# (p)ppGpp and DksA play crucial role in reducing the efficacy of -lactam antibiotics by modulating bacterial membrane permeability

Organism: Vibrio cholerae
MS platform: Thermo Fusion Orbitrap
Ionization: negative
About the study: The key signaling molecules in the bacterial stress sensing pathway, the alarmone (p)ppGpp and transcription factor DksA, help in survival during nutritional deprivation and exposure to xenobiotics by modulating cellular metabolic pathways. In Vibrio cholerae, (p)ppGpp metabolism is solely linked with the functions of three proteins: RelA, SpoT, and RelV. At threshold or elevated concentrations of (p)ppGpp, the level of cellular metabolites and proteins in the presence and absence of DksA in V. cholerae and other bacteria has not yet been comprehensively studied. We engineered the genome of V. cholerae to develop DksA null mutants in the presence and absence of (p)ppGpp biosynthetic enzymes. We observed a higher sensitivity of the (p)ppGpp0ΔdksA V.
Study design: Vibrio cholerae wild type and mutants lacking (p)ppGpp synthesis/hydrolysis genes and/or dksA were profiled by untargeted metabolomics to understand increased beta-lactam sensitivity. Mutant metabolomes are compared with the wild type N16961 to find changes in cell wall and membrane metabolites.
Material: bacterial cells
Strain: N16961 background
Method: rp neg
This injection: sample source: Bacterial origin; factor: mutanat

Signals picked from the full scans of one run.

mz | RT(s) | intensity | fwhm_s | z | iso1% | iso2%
143.1076 | 375 | 3.8e3 | 39 | - | - | -
169.0869 | 375 | 3.5e3 | 30 | - | - | -
235.9087 | 375 | 3.4e3 | 23 | - | - | -
146.9436 | 375 | 3.4e3 | 16 | - | - | -
140.0351 | 375 | 2.8e3 | 12 | - | - | -
223.9629 | 375 | 2.5e3 | 18 | - | - | -
413.8815 | 377 | 4.4e3 | 41 | - | - | -
133.0141 | 377 | 4.2e3 | 19 | - | - | -
187.9344 | 377 | 4.0e3 | 43 | - | - | -
524.8494 | 377 | 3.6e3 | 48 | - | - | -
145.9416 | 377 | 3.4e3 | 39 | - | - | -
475.8377 | 377 | 3.3e3 | 16 | - | - | -
345.8939 | 377 | 3.0e3 | 7 | - | - | -
365.8494 | 377 | 3.0e3 | 35 | - | - | -
644.8511 | 377 | 2.4e3 | 16 | - | - | -
96.9599 | 379 | 3.0e4 | 80 | - | - | -
199.0976 | 379 | 6.0e3 | 39 | - | - | -
172.0978 | 379 | 5.8e3 | 12 | - | - | -
507.8760 | 379 | 5.3e3 | 121 | - | - | -
535.0852 | 379 | 3.9e3 | 11 | - | - | -
82.9717 | 380 | 3.3e4 | 92 | - | - | -
243.1715 | 380 | 1.8e4 | 5 | - | - | -
90.9925 | 380 | 1.7e4 | 27 | - | - | -
427.2202 | 380 | 1.1e4 | 11 | - | - | -
193.9519 | 380 | 4.2e3 | 48 | - | - | -
289.9344 | 380 | 4.1e3 | 67 | - | - | -
88.9879 | 380 | 3.4e3 | 39 | - | - | -
280.9385 | 382 | 8.6e3 | 97 | - | - | -
453.0820 | 382 | 7.0e3 | 9 | - | - | -
334.9974 | 382 | 4.9e3 | 16 | - | - | -
234.9118 | 382 | 4.2e3 | 14 | - | - | -
174.8289 | 382 | 4.0e3 | 27 | - | - | -
144.9432 | 382 | 3.9e3 | 18 | - | - | -
112.9706 | 382 | 3.2e3 | 23 | - | - | -
115.0399 | 384 | 2.1e4 | 176 | - | - | -
91.0143 | 384 | 1.8e4 | 11 | - | - | -
162.9398 | 384 | 5.5e3 | 30 | - | - | -
191.8550 | 384 | 5.2e3 | 27 | - | - | -
388.8741 | 384 | 4.1e3 | 32 | - | - | -
185.8656 | 384 | 2.7e3 | 14 | - | - | -
443.8656 | 386 | 9.7e3 | 165 | - | - | -
327.8594 | 386 | 5.9e3 | 202 | - | - | -
177.0404 | 386 | 4.8e3 | 34 | - | - | -
548.8737 | 386 | 3.9e3 | 35 | - | - | -
528.8436 | 386 | 3.8e3 | 25 | - | - | -
485.8870 | 386 | 3.2e3 | 19 | - | - | -
155.0348 | 386 | 2.6e3 | 12 | - | - | -
177.9569 | 387 | 1.3e4 | 246 | - | - | -
238.9371 | 387 | 6.0e3 | 223 | - | - | -
320.8865 | 387 | 5.8e3 | 245 | - | - | -
578.8693 | 387 | 4.0e3 | 41 | - | - | -
218.9635 | 387 | 3.7e3 | 19 | - | - | -
222.9837 | 387 | 3.5e3 | 28 | - | - | -
263.1403 | 389 | 1.1e4 | 7 | - | - | -
200.9980 | 389 | 4.1e3 | 48 | - | - | -
476.8746 | 389 | 3.8e3 | 23 | - | - | -
447.9187 | 389 | 3.4e3 | 28 | - | - | -
279.8669 | 389 | 3.2e3 | 21 | - | - | -
141.8679 | 389 | 2.7e3 | 12 | - | - | -
140.9860 | 391 | 1.7e4 | 271 | - | - | -
91.0142 | 391 | 1.6e4 | 9 | - | - | -
592.8364 | 391 | 3.4e3 | 19 | - | - | -
342.8967 | 391 | 3.0e3 | 9 | - | - | -
475.8373 | 391 | 2.8e3 | 12 | - | - | -
121.0293 | 393 | 3.6e4 | 191 | - | - | -
897.4122 | 393 | 1.7e4 | 5 | - | - | -
114.9896 | 393 | 8.5e3 | 16 | - | - | -
456.8788 | 393 | 5.2e3 | 19 | - | - | -
267.0100 | 393 | 4.4e3 | 58 | - | - | -
444.8912 | 393 | 3.7e3 | 18 | - | - | -
496.8594 | 393 | 2.2e3 | 16 | - | - | -
358.1986 | 394 | 9.8e3 | 9 | - | - | -
174.8284 | 394 | 5.5e3 | 16 | - | - | -
508.8767 | 394 | 4.5e3 | 46 | - | - | -
119.9074 | 394 | 4.3e3 | 57 | - | - | -
687.7246 | 396 | 2.0e4 | 5 | 2 | 55 | -
168.8362 | 396 | 1.4e4 | 216 | - | - | -
143.0712 | 396 | 1.2e4 | 285 | - | - | -
153.0192 | 396 | 6.7e3 | 9 | - | - | -
126.8808 | 396 | 4.7e3 | 119 | - | - | -
152.9784 | 398 | 1.7e4 | 200 | - | - | -
163.0400 | 398 | 9.2e3 | 27 | - | - | -
311.0410 | 398 | 8.7e3 | 7 | - | - | -
187.9344 | 398 | 5.0e3 | 11 | - | - | -
233.8611 | 398 | 4.6e3 | 27 | - | - | -
303.8963 | 398 | 4.1e3 | 9 | - | - | -
398.8868 | 398 | 4.0e3 | 28 | - | - | -
126.9791 | 398 | 3.8e3 | 41 | - | - | -
274.9962 | 398 | 3.4e3 | 27 | - | - | -
158.0457 | 398 | 2.8e3 | 28 | - | - | -
453.0820 | 400 | 9.7e3 | 7 | - | - | -
299.0162 | 400 | 4.0e3 | 35 | - | - | -
330.2037 | 402 | 1.4e4 | 11 | - | - | -
239.9876 | 402 | 3.2e3 | 16 | - | - | -
365.8887 | 402 | 3.2e3 | 18 | - | - | -
311.1590 | 403 | 1.8e4 | 5 | - | - | -
345.8939 | 403 | 3.2e3 | 25 | - | - | -
159.0662 | 405 | 3.0e4 | 12 | - | - | -
91.0143 | 405 | 1.4e4 | 23 | - | - | -
140.0351 | 405 | 5.2e3 | 25 | - | - | -
270.9710 | 405 | 3.3e3 | 37 | - | - | -
130.9440 | 407 | 3.7e4 | 7 | - | - | -
141.0556 | 407 | 2.4e4 | 28 | - | - | -
169.0869 | 407 | 3.8e3 | 48 | - | - | -
164.9474 | 407 | 3.8e3 | 23 | - | - | -
447.9186 | 407 | 3.3e3 | 16 | - | - | -
209.8338 | 407 | 3.0e3 | 19 | - | - | -
128.9594 | 409 | 2.9e4 | 309 | - | - | -
511.8530 | 409 | 6.3e3 | 168 | - | - | -
115.0147 | 409 | 4.5e3 | 21 | - | - | -
234.9119 | 409 | 4.5e3 | 28 | - | - | -
222.9500 | 409 | 4.3e3 | 14 | - | - | -
112.0232 | 409 | 4.1e3 | 64 | - | - | -
150.9987 | 409 | 4.0e3 | 27 | - | - | -
438.5843 | 409 | 3.4e3 | 19 | - | - | -
181.9471 | 409 | 2.8e3 | 11 | - | - | -
131.9799 | 409 | 2.6e3 | 19 | - | - | -
91.2347 | 410 | 7.1e3 | 57 | - | - | -
438.8741 | 410 | 4.4e3 | 126 | - | - | -
100.0038 | 410 | 4.3e3 | 39 | - | - | -
193.9520 | 410 | 3.8e3 | 12 | - | - | -
178.9937 | 410 | 3.2e3 | 14 | - | - | -
90.9923 | 412 | 1.0e4 | 18 | - | - | -
401.8526 | 412 | 4.7e3 | 35 | - | - | -
144.9432 | 412 | 4.2e3 | 19 | - | - | -
224.9088 | 412 | 3.9e3 | 19 | - | - | -
201.0769 | 412 | 3.4e3 | 28 | - | - | -
617.2257 | 412 | 3.4e3 | 85 | - | - | -
127.0013 | 412 | 3.1e3 | 21 | - | - | -
179.0560 | 412 | 2.5e3 | 14 | - | - | -
344.1829 | 414 | 2.0e4 | 11 | - | - | -
157.0505 | 414 | 1.1e4 | 90 | - | - | -
225.9267 | 414 | 7.8e3 | 103 | - | - | -
113.0606 | 414 | 7.3e3 | 99 | - | - | -
192.9589 | 414 | 6.3e3 | 122 | - | - | -
163.9287 | 414 | 5.8e3 | 172 | - | - | -
344.9115 | 414 | 5.7e3 | 96 | - | - | -
90.7736 | 414 | 4.9e3 | 48 | - | - | -
254.9392 | 414 | 3.8e3 | 9 | - | - | -
289.9345 | 414 | 3.8e3 | 21 | - | - | -
218.9635 | 414 | 3.4e3 | 9 | - | - | -
615.8444 | 414 | 2.8e3 | 21 | - | - | -
307.8959 | 414 | 2.7e3 | 19 | - | - | -
184.9159 | 416 | 6.8e3 | 126 | - | - | -
192.9934 | 416 | 6.4e3 | 85 | - | - | -
598.8543 | 416 | 5.0e3 | 34 | - | - | -
224.9214 | 416 | 4.2e3 | 23 | - | - | -
184.9503 | 416 | 4.1e3 | 43 | - | - | -
384.9943 | 416 | 4.0e3 | 12 | - | - | -
275.9062 | 417 | 8.5e3 | 200 | - | - | -
191.8551 | 417 | 5.0e3 | 35 | - | - | -
656.8852 | 417 | 4.8e3 | 51 | - | - | -
357.8728 | 417 | 3.6e3 | 9 | - | - | -
237.9304 | 417 | 3.6e3 | 19 | - | - | -
159.9862 | 417 | 3.4e3 | 53 | - | - | -
84.9905 | 417 | 3.1e3 | 12 | - | - | -
516.2679 | 419 | 2.2e4 | 7 | - | - | -
413.8814 | 419 | 4.1e3 | 23 | - | - | -
248.8872 | 419 | 3.8e3 | 34 | - | - | -
124.0403 | 419 | 3.6e3 | 25 | - | - | -
232.9446 | 419 | 3.6e3 | 28 | - | - | -
432.8657 | 419 | 3.4e3 | 9 | - | - | -
139.0399 | 419 | 3.3e3 | 14 | - | - | -
325.9013 | 421 | 3.6e3 | 32 | - | - | -
112.9707 | 421 | 2.9e3 | 12 | - | - | -
305.9268 | 421 | 2.9e3 | 12 | - | - | -
392.1830 | 423 | 9.3e3 | 7 | - | - | -
133.0141 | 423 | 4.4e3 | 41 | - | - | -
475.8374 | 423 | 4.3e3 | 16 | - | - | -
116.0351 | 425 | 3.1e4 | 174 | - | - | -
165.0192 | 425 | 2.6e4 | 14 | - | - | -
154.0144 | 425 | 1.5e4 | 25 | - | - | -
219.9516 | 425 | 7.1e3 | 78 | - | - | -
547.8569 | 425 | 5.5e3 | 71 | - | - | -
143.9353 | 425 | 4.3e3 | 25 | - | - | -
398.8869 | 425 | 4.2e3 | 18 | - | - | -
111.0086 | 425 | 3.6e3 | 67 | - | - | -
330.2036 | 426 | 3.3e4 | 9 | - | - | -
173.5498 | 426 | 6.2e3 | 21 | - | - | -
113.9260 | 426 | 5.4e3 | 23 | - | - | -
181.9766 | 426 | 4.7e3 | 46 | - | - | -
364.8780 | 426 | 4.5e3 | 11 | - | - | -
444.8912 | 426 | 4.4e3 | 11 | - | - | -
299.9312 | 426 | 4.2e3 | 28 | - | - | -
222.9503 | 426 | 3.0e3 | 9 | - | - | -
158.0822 | 428 | 1.5e4 | 422 | - | - | -
255.0889 | 428 | 1.4e4 | 7 | - | - | -
112.9995 | 428 | 1.3e4 | 9 | - | - | -
212.9793 | 428 | 1.2e4 | 80 | - | - | -
155.0712 | 428 | 5.5e3 | 62 | - | - | -
229.9373 | 428 | 4.5e3 | 44 | - | - | -
168.9893 | 430 | 2.5e4 | 101 | - | - | -
572.2476 | 430 | 7.2e3 | 7 | - | - | -
709.3586 | 432 | 9.8e3 | 11 | 2 | 72 | -
179.9362 | 432 | 3.1e3 | 12 | - | - | -
131.0712 | 433 | 1.9e4 | 25 | - | - | -
380.1807 | 433 | 1.2e4 | 7 | - | - | -
215.0926 | 433 | 4.4e3 | 11 | - | - | -
548.8737 | 433 | 4.3e3 | 34 | - | - | -
204.9567 | 435 | 1.1e4 | 151 | - | - | -
277.1560 | 437 | 2.0e4 | 12 | - | - | -
429.2354 | 437 | 6.7e3 | 9 | - | - | -
204.9246 | 437 | 6.4e3 | 92 | - | - | -
193.0354 | 437 | 5.4e3 | 200 | - | - | -
367.9186 | 437 | 4.1e3 | 50 | - | - | -
174.8287 | 437 | 3.9e3 | 23 | - | - | -
372.2142 | 439 | 2.1e4 | 5 | - | - | -
167.0349 | 439 | 8.4e3 | 19 | - | - | -
147.9700 | 439 | 5.7e3 | 48 | - | - | -
233.8612 | 439 | 4.6e3 | 44 | - | - | -
146.9437 | 439 | 3.3e3 | 28 | - | - | -
127.8701 | 439 | 3.1e3 | 21 | - | - | -
378.1674 | 441 | 1.1e4 | 11 | - | - | -
401.8526 | 441 | 6.3e3 | 25 | - | - | -
254.9392 | 441 | 4.6e3 | 16 | - | - | -
644.8514 | 441 | 4.3e3 | 32 | - | - | -
342.8967 | 441 | 2.8e3 | 14 | - | - | -
758.8928 | 442 | 1.5e4 | 9 | 2 | 80 | -
172.8301 | 442 | 1.2e4 | 213 | - | - | -
251.0596 | 442 | 7.6e3 | 11 | - | - | -
174.8288 | 442 | 5.2e3 | 16 | - | - | -
392.8683 | 442 | 4.3e3 | 21 | - | - | -
328.2245 | 444 | 1.6e4 | 9 | - | - | -
524.8490 | 444 | 4.4e3 | 30 | - | - | -
73.0293 | 444 | 3.6e3 | 21 | - | - | -
91.0142 | 446 | 1.4e4 | 12 | - | - | -
479.8691 | 446 | 6.9e3 | 206 | - | - | -
144.9432 | 446 | 5.7e3 | 19 | - | - | -
243.9471 | 446 | 5.4e3 | 74 | - | - | -
198.9316 | 446 | 4.7e3 | 14 | - | - | -
232.9351 | 446 | 4.2e3 | 25 | - | - | -
606.0746 | 446 | 3.9e3 | 23 | - | - | -
222.9502 | 446 | 3.6e3 | 9 | - | - | -
629.3153 | 448 | 2.2e4 | 5 | - | - | -
91.0114 | 448 | 9.6e3 | 67 | - | - | -
176.9603 | 448 | 4.8e3 | 140 | - | - | -
592.8370 | 448 | 4.5e3 | 16 | - | - | -
385.8801 | 449 | 8.6e3 | 14 | - | - | -
200.9976 | 449 | 5.6e3 | 46 | - | - | -
417.8999 | 449 | 4.8e3 | 48 | - | - | -
456.8616 | 449 | 4.8e3 | 119 | - | - | -
315.8778 | 449 | 4.5e3 | 78 | - | - | -
325.9882 | 449 | 3.5e3 | 18 | - | - | -
91.0120 | 451 | 1.3e4 | 18 | - | - | -
146.9829 | 451 | 5.7e3 | 23 | - | - | -
470.3350 | 451 | 5.5e3 | 9 | - | - | -
598.8545 | 451 | 5.2e3 | 21 | - | - | -
330.8994 | 451 | 3.7e3 | 39 | - | - | -
416.8470 | 451 | 3.7e3 | 19 | - | - | -
617.2229 | 451 | 3.4e3 | 14 | - | - | -
186.9823 | 451 | 3.3e3 | 11 | - | - | -
200.9196 | 451 | 3.0e3 | 12 | - | - | -
143.0348 | 453 | 8.9e3 | 255 | - | - | -
222.9837 | 453 | 6.1e3 | 32 | - | - | -
207.0047 | 453 | 5.9e3 | 27 | - | - | -
162.9398 | 453 | 5.0e3 | 39 | - | - | -
78.9588 | 453 | 4.3e3 | 14 | - | - | -
444.8911 | 453 | 4.0e3 | 16 | - | - | -
244.9717 | 453 | 3.0e3 | 19 | - | - | -
358.1986 | 456 | 2.3e4 | 7 | - | - | -
179.0349 | 456 | 1.0e4 | 21 | - | - | -
476.8746 | 456 | 6.0e3 | 27 | - | - | -
182.8966 | 456 | 5.2e3 | 34 | - | - | -
272.9123 | 456 | 5.1e3 | 12 | - | - | -
267.0099 | 458 | 5.2e3 | 73 | - | - | -
236.9296 | 458 | 4.6e3 | 28 | - | - | -
226.9093 | 458 | 4.2e3 | 25 | - | - | -
308.9817 | 458 | 4.0e3 | 11 | - | - | -
364.9388 | 458 | 3.9e3 | 18 | - | - | -
150.9987 | 458 | 3.5e3 | 11 | - | - | -
236.9993 | 460 | 5.8e3 | 78 | - | - | -
199.0976 | 460 | 5.8e3 | 78 | - | - | -
218.9634 | 460 | 4.4e3 | 18 | - | - | -
383.8652 | 460 | 3.8e3 | 12 | - | - | -
464.8789 | 460 | 3.7e3 | 27 | - | - | -
615.8446 | 460 | 3.4e3 | 11 | - | - | -
269.0420 | 460 | 3.3e3 | 11 | - | - | -
233.0018 | 462 | 9.4e3 | 21 | - | - | -
667.8585 | 462 | 5.2e3 | 39 | - | - | -
201.0769 | 462 | 4.0e3 | 11 | - | - | -
182.9886 | 464 | 3.4e4 | 62 | - | - | -
154.9741 | 464 | 2.7e4 | 199 | - | - | -
148.9701 | 464 | 2.1e4 | 273 | - | - | -
228.9941 | 464 | 1.3e4 | 51 | - | - | -
144.0454 | 464 | 8.3e3 | 7 | - | - | -
245.9845 | 464 | 7.7e3 | 30 | - | - | -
260.0046 | 464 | 7.0e3 | 57 | - | - | -
663.8484 | 464 | 6.3e3 | 16 | - | - | -
118.9924 | 464 | 6.0e3 | 225 | - | - | -
264.9916 | 464 | 5.8e3 | 37 | - | - | -
536.8844 | 464 | 4.7e3 | 108 | - | - | -
133.0141 | 464 | 4.3e3 | 27 | - | - | -
197.0819 | 464 | 4.1e3 | 11 | - | - | -
219.0306 | 465 | 1.5e4 | 11 | - | - | -
285.0006 | 465 | 9.2e3 | 87 | - | - | -
530.8665 | 465 | 8.3e3 | 78 | - | - | -
245.9889 | 465 | 6.2e3 | 28 | - | - | -
174.8287 | 465 | 5.4e3 | 9 | - | - | -
151.0399 | 465 | 4.3e3 | 7 | - | - | -
138.0195 | 467 | 2.3e4 | 16 | - | - | -
290.9712 | 467 | 5.3e3 | 18 | - | - | -
162.9987 | 469 | 9.2e3 | 161 | - | - | -
163.0400 | 469 | 7.8e3 | 78 | - | - | -
349.9123 | 469 | 5.2e3 | 184 | - | - | -
127.0011 | 469 | 4.6e3 | 30 | - | - | -
461.8815 | 469 | 4.3e3 | 28 | - | - | -
163.8973 | 469 | 4.0e3 | 12 | - | - | -
218.9344 | 469 | 3.4e3 | 18 | - | - | -
661.7877 | 471 | 3.0e4 | 5 | - | - | -
233.1548 | 471 | 1.3e4 | 289 | - | - | -
157.0869 | 471 | 1.3e4 | 23 | - | - | -
344.9115 | 471 | 6.6e3 | 43 | - | - | -
212.9982 | 471 | 5.7e3 | 21 | - | - | -
424.9115 | 471 | 5.4e3 | 44 | - | - | -
646.8567 | 471 | 4.6e3 | 23 | - | - | -
117.9189 | 471 | 3.7e3 | 20 | - | - | -
342.2401 | 472 | 1.4e4 | 11 | - | - | -
91.2349 | 472 | 7.2e3 | 9 | - | - | -
200.9196 | 472 | 5.1e3 | 14 | - | - | -
193.0353 | 472 | 4.2e3 | 23 | - | - | -
90.9926 | 474 | 1.5e4 | 20 | - | - | -
317.0069 | 474 | 1.3e4 | 69 | - | - | -
188.9980 | 474 | 1.1e4 | 92 | - | - | -
196.9843 | 474 | 1.1e4 | 30 | - | - | -
191.0137 | 474 | 1.0e4 | 103 | - | - | -
277.9907 | 474 | 4.7e3 | 16 | - | - | -
444.8912 | 474 | 4.4e3 | 19 | - | - | -
199.0000 | 476 | 1.5e4 | 27 | - | - | -
147.9628 | 476 | 1.3e4 | 245 | - | - | -
168.0301 | 476 | 1.2e4 | 12 | - | - | -
127.0763 | 476 | 1.1e4 | 12 | - | - | -
242.9898 | 476 | 7.8e3 | 46 | - | - | -
146.9874 | 476 | 6.9e3 | 27 | - | - | -
265.0105 | 476 | 6.2e3 | 37 | - | - | -
155.0712 | 476 | 5.4e3 | 9 | - | - | -
370.8867 | 478 | 5.6e3 | 92 | - | - | -
480.8863 | 478 | 4.8e3 | 90 | - | - | -
201.1133 | 478 | 4.7e3 | 19 | - | - | -
168.9915 | 478 | 3.9e3 | 12 | - | - | -
269.1032 | 480 | 2.8e4 | 9 | - | - | -
231.9436 | 480 | 1.3e4 | 245 | - | - | -
169.0081 | 480 | 7.1e3 | 23 | - | - | -
524.8489 | 480 | 4.0e3 | 14 | - | - | -
208.9366 | 481 | 1.4e4 | 176 | - | - | -
367.9067 | 481 | 7.0e3 | 87 | - | - | -
113.9260 | 481 | 6.1e3 | 58 | - | - | -
589.8424 | 481 | 5.5e3 | 23 | - | - | -
287.0325 | 483 | 1.4e4 | 66 | - | - | -
90.9953 | 483 | 1.0e4 | 57 | - | - | -
172.9579 | 483 | 7.3e3 | 66 | - | - | -
169.0869 | 483 | 4.7e3 | 19 | - | - | -
223.0200 | 485 | 2.3e4 | 19 | - | - | -
152.9968 | 485 | 1.7e4 | 14 | - | - | -
91.0145 | 485 | 1.6e4 | 18 | - | - | -
207.0050 | 485 | 1.4e4 | 71 | - | - | -
90.9933 | 485 | 1.3e4 | 21 | - | - | -
221.0043 | 485 | 1.3e4 | 60 | - | - | -
324.0125 | 485 | 8.6e3 | 44 | - | - | -
332.9221 | 485 | 7.1e3 | 158 | - | - | -
178.9937 | 485 | 6.0e3 | 62 | - | - | -
548.2004 | 487 | 2.3e4 | 7 | - | - | -
286.9962 | 487 | 2.3e4 | 55 | - | - | -
507.1863 | 487 | 1.7e4 | 7 | - | - | -
153.0556 | 487 | 1.7e4 | 5 | - | - | -
197.0456 | 487 | 1.3e4 | 7 | - | - | -
254.9899 | 487 | 1.3e4 | 71 | - | - | -
216.9930 | 487 | 1.3e4 | 19 | - | - | -
289.0119 | 487 | 1.2e4 | 41 | - | - | -
292.0064 | 487 | 1.2e4 | 71 | - | - | -
173.0031 | 487 | 1.0e4 | 55 | - | - | -
185.0819 | 487 | 9.4e3 | 62 | - | - | -
336.0126 | 487 | 6.4e3 | 19 | - | - | -
432.8655 | 487 | 5.8e3 | 21 | - | - | -
452.8499 | 487 | 4.8e3 | 30 | - | - | -
333.1113 | 488 | 3.9e4 | 11 | - | - | -
211.0000 | 488 | 2.6e4 | 73 | - | - | -
299.0162 | 488 | 7.4e3 | 39 | - | - | -
400.9095 | 488 | 6.3e3 | 85 | - | - | -
260.9804 | 488 | 6.0e3 | 12 | - | - | -
369.0193 | 488 | 5.1e3 | 21 | - | - | -
372.9942 | 488 | 4.8e3 | 35 | - | - | -
224.9792 | 490 | 6.5e3 | 32 | - | - | -
598.8542 | 490 | 5.2e3 | 25 | - | - | -
361.9694 | 490 | 4.8e3 | 16 | - | - | -
301.0121 | 492 | 1.5e4 | 62 | - | - | -
269.0056 | 492 | 1.0e4 | 71 | - | - | -
213.0156 | 492 | 8.6e3 | 44 | - | - | -
264.9346 | 492 | 8.0e3 | 197 | - | - | -
227.9668 | 492 | 6.8e3 | 30 | - | - | -
468.8969 | 492 | 6.4e3 | 30 | - | - | -
393.0193 | 492 | 5.6e3 | 12 | - | - | -
243.9563 | 494 | 1.6e4 | 163 | - | - | -
257.0055 | 494 | 1.0e4 | 55 | - | - | -
193.0093 | 494 | 8.7e3 | 44 | - | - | -
317.8925 | 494 | 7.1e3 | 96 | - | - | -
343.9789 | 494 | 6.8e3 | 60 | - | - | -
361.0130 | 494 | 6.7e3 | 41 | - | - | -
243.9470 | 494 | 6.6e3 | 28 | - | - | -
381.8682 | 494 | 5.7e3 | 62 | - | - | -
259.9339 | 495 | 3.3e4 | 227 | - | - | -
